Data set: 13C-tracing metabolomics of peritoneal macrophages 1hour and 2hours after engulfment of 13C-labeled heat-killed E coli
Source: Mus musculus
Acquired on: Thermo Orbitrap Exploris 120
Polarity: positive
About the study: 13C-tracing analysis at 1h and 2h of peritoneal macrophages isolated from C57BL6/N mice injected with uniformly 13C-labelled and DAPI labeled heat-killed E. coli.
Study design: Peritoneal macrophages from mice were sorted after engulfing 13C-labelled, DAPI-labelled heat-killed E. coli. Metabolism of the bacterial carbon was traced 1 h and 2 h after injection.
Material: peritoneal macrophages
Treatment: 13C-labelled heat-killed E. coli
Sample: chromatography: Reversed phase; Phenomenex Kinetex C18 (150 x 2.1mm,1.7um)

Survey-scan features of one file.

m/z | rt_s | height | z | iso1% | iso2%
110.522 | 44 | 5.5e4 | - | - | -
134.039 | 44 | 5.0e4 | - | - | -
347.013 | 45 | 2.0e5 | - | - | -
283.263 | 45 | 1.1e5 | - | - | -
349.018 | 45 | 1.0e5 | - | - | -
178.991 | 45 | 1.0e5 | - | - | -
186.981 | 45 | 9.9e4 | - | - | -
210.009 | 45 | 5.8e4 | - | - | -
211.941 | 45 | 5.4e4 | - | - | -
175.031 | 45 | 5.2e4 | - | - | -
166.026 | 45 | 5.2e4 | - | - | -
155.975 | 45 | 4.9e4 | - | - | -
165.983 | 45 | 4.7e4 | - | - | -
102.034 | 45 | 6.3e5 | - | - | -
99.531 | 45 | 3.5e5 | - | - | -
111.522 | 45 | 1.2e5 | - | - | -
151.035 | 45 | 9.7e4 | - | - | -
108.518 | 45 | 9.1e4 | - | - | -
285.917 | 45 | 5.0e4 | - | - | -
112.520 | 45 | 4.8e4 | - | - | -
104.053 | 45 | 9.3e4 | - | - | -
371.020 | 45 | 5.6e4 | - | - | -
112.018 | 46 | 4.3e5 | - | - | -
127.979 | 46 | 6.5e4 | - | - | -
186.009 | 46 | 5.0e4 | - | - | -
337.015 | 46 | 4.9e4 | - | - | -
191.111 | 46 | 1.3e5 | - | - | -
170.982 | 46 | 1.2e5 | - | - | -
144.982 | 46 | 6.1e4 | - | - | -
181.996 | 46 | 6.0e4 | - | - | -
140.996 | 46 | 5.7e4 | - | - | -
184.985 | 46 | 2.4e5 | - | - | -
90.008 | 47 | 6.7e4 | - | - | -
182.029 | 47 | 5.7e4 | - | - | -
110.020 | 47 | 7.2e5 | - | - | -
110.522 | 47 | 8.0e4 | - | - | -
113.017 | 47 | 7.5e4 | - | - | -
214.004 | 48 | 1.2e5 | - | - | -
90.507 | 48 | 3.2e5 | - | - | -
101.509 | 48 | 8.2e4 | - | - | -
190.988 | 49 | 2.3e5 | - | - | -
331.916 | 49 | 4.6e4 | - | - | -
100.510 | 49 | 6.2e5 | - | - | -
184.986 | 49 | 2.5e5 | - | - | -
169.977 | 49 | 1.7e5 | - | - | -
83.038 | 49 | 8.0e4 | - | - | -
110.020 | 49 | 8.0e5 | - | - | -
128.951 | 49 | 2.6e5 | - | - | -
142.967 | 49 | 7.1e4 | - | - | -
84.081 | 50 | 9.1e5 | - | - | -
146.961 | 50 | 7.8e4 | - | - | -
91.505 | 50 | 1.2e5 | - | - | -
100.014 | 51 | 1.0e5 | - | - | -
322.993 | 51 | 5.7e4 | - | - | -
182.081 | 52 | 6.0e5 | - | - | -
81.521 | 52 | 8.6e5 | - | - | -
119.528 | 52 | 6.0e4 | - | - | -
173.977 | 52 | 5.0e4 | - | - | -
86.097 | 53 | 8.5e5 | 1 | 4 | -
98.014 | 53 | 1.4e5 | - | - | -
138.122 | 53 | 8.4e5 | - | - | -
91.113 | 53 | 1.0e5 | - | - | -
241.216 | 53 | 4.6e4 | - | - | -
136.115 | 53 | 8.9e4 | - | - | -
137.119 | 53 | 7.3e4 | - | - | -
110.522 | 55 | 7.7e4 | - | - | -
71.029 | 55 | 4.7e4 | - | - | -
117.960 | 55 | 4.5e4 | - | - | -
182.985 | 56 | 5.0e5 | - | - | -
100.011 | 56 | 1.0e5 | - | - | -
186.956 | 57 | 4.9e5 | - | - | -
88.023 | 57 | 9.8e4 | - | - | -
239.103 | 57 | 7.0e4 | - | - | -
181.996 | 57 | 5.0e4 | - | - | -
158.003 | 58 | 3.1e5 | 1 | 6 | -
81.521 | 58 | 9.0e5 | - | - | -
202.078 | 58 | 7.4e5 | - | - | -
130.008 | 58 | 6.2e4 | - | - | -
110.020 | 59 | 8.7e5 | - | - | -
383.712 | 59 | 9.8e4 | - | - | -
374.707 | 59 | 6.0e4 | - | - | -
261.145 | 59 | 1.3e5 | 1 | 13 | -
218.139 | 59 | 4.6e4 | - | - | -
203.139 | 60 | 1.6e5 | - | - | -
189.123 | 60 | 1.9e5 | 1 | 8 | -
232.980 | 60 | 6.1e4 | - | - | -
110.542 | 61 | 1.1e5 | - | - | -
99.014 | 61 | 2.3e5 | - | - | -
269.113 | 62 | 8.0e4 | - | - | -
167.999 | 62 | 6.3e4 | - | - | -
111.021 | 62 | 9.4e5 | - | - | -
81.521 | 62 | 9.0e5 | - | - | -
82.022 | 62 | 4.8e4 | - | - | -
181.996 | 63 | 6.6e4 | - | - | -
112.018 | 63 | 4.2e5 | - | - | -
154.990 | 63 | 3.0e5 | - | - | -
94.045 | 63 | 2.8e5 | - | - | -
126.972 | 64 | 8.9e4 | - | - | -
112.520 | 64 | 5.8e4 | - | - | -
111.550 | 64 | 5.8e4 | - | - | -
110.020 | 64 | 9.4e5 | - | - | -
81.521 | 64 | 9.3e5 | - | - | -
186.956 | 64 | 5.9e5 | - | - | -
111.021 | 65 | 9.5e5 | - | - | -
91.028 | 65 | 1.2e5 | - | - | -
113.964 | 65 | 5.1e5 | 1 | 3 | -
253.118 | 65 | 3.4e5 | 1 | 13 | -
82.537 | 66 | 7.4e5 | - | - | -
119.536 | 66 | 4.9e4 | - | - | -
110.020 | 67 | 9.6e5 | - | - | -
81.521 | 67 | 9.1e5 | - | - | -
113.964 | 67 | 5.2e5 | - | - | -
156.991 | 67 | 7.3e4 | - | - | -
102.034 | 67 | 6.2e5 | - | - | -
176.013 | 67 | 8.7e4 | - | - | -
89.008 | 68 | 7.9e4 | - | - | -
100.510 | 68 | 5.5e5 | - | - | -
155.003 | 68 | 5.9e4 | - | - | -
92.522 | 68 | 5.5e4 | - | - | -
294.145 | 68 | 4.7e4 | - | - | -
145.035 | 69 | 5.0e4 | - | - | -
202.078 | 69 | 7.3e5 | - | - | -
113.964 | 69 | 5.3e5 | - | - | -
201.008 | 69 | 3.0e5 | - | - | -
186.956 | 69 | 6.4e5 | - | - | -
115.964 | 69 | 1.1e5 | - | - | -
80.050 | 69 | 6.8e4 | - | - | -
143.040 | 69 | 6.7e4 | - | - | -
182.962 | 69 | 8.0e4 | - | - | -
159.962 | 69 | 5.1e4 | - | - | -
176.972 | 70 | 4.5e5 | - | - | -
81.521 | 70 | 9.2e5 | - | - | -
68.994 | 70 | 7.7e4 | - | - | -
110.020 | 71 | 9.4e5 | - | - | -
182.985 | 71 | 5.3e5 | - | - | -
217.155 | 71 | 8.5e4 | 1 | 13 | -
267.134 | 71 | 4.9e4 | - | - | -
99.056 | 71 | 4.7e4 | - | - | -
111.020 | 73 | 8.6e5 | - | - | -
102.034 | 73 | 5.5e5 | - | - | -
171.993 | 73 | 3.4e5 | - | - | -
99.531 | 73 | 3.2e5 | - | - | -
77.999 | 73 | 1.2e5 | - | - | -
81.521 | 74 | 9.1e5 | - | - | -
110.020 | 74 | 9.0e5 | - | - | -
219.019 | 74 | 5.6e4 | - | - | -
101.096 | 74 | 1.0e5 | - | - | -
158.003 | 76 | 3.3e5 | - | - | -
156.966 | 76 | 1.3e5 | - | - | -
79.018 | 77 | 5.1e5 | - | - | -
148.977 | 77 | 2.4e5 | - | - | -
186.956 | 77 | 6.9e5 | - | - | -
91.028 | 77 | 1.4e5 | - | - | -
130.967 | 78 | 2.2e5 | - | - | -
90.009 | 78 | 1.2e5 | - | - | -
110.020 | 78 | 8.8e5 | - | - | -
182.985 | 78 | 5.7e5 | - | - | -
159.969 | 79 | 2.6e5 | - | - | -
186.131 | 79 | 4.8e4 | - | - | -
111.020 | 79 | 8.3e5 | - | - | -
83.536 | 79 | 9.5e4 | - | - | -
119.086 | 79 | 2.0e5 | - | - | -
175.116 | 80 | 2.9e5 | - | - | -
154.967 | 80 | 9.9e4 | - | - | -
81.521 | 80 | 9.0e5 | - | - | -
202.078 | 80 | 7.4e5 | - | - | -
224.989 | 80 | 5.4e4 | - | - | -
186.956 | 80 | 6.9e5 | - | - | -
120.081 | 80 | 2.8e5 | - | - | -
141.959 | 81 | 5.6e5 | - | - | -
113.964 | 81 | 5.3e5 | - | - | -
167.013 | 81 | 1.1e5 | - | - | -
143.997 | 81 | 9.2e4 | - | - | -
176.972 | 82 | 4.9e5 | - | - | -
97.515 | 82 | 2.1e5 | - | - | -
223.988 | 82 | 4.3e5 | - | - | -
87.081 | 82 | 1.4e5 | - | - | -
110.020 | 83 | 8.5e5 | - | - | -
70.013 | 83 | 3.6e5 | - | - | -
110.020 | 84 | 8.2e5 | - | - | -
88.509 | 84 | 1.1e5 | - | - | -
83.038 | 84 | 6.7e4 | - | - | -
191.001 | 84 | 4.6e4 | - | - | -
87.004 | 84 | 1.9e5 | - | - | -
131.974 | 84 | 1.5e5 | - | - | -
81.521 | 85 | 8.9e5 | - | - | -
114.074 | 85 | 9.0e4 | - | - | -
182.985 | 86 | 5.6e5 | 1 | 7 | -
100.510 | 86 | 4.7e5 | - | - | -
159.965 | 86 | 7.5e4 | - | - | -
118.528 | 86 | 1.4e5 | - | - | -
223.064 | 87 | 9.3e4 | - | - | -
83.038 | 87 | 7.7e4 | - | - | -
182.029 | 87 | 5.5e4 | - | - | -
81.521 | 87 | 9.1e5 | - | - | -
102.034 | 87 | 5.4e5 | - | - | -
195.993 | 88 | 1.9e5 | - | - | -
184.485 | 88 | 7.0e4 | - | - | -
73.532 | 89 | 1.4e5 | - | - | -
141.114 | 89 | 2.8e5 | - | - | -
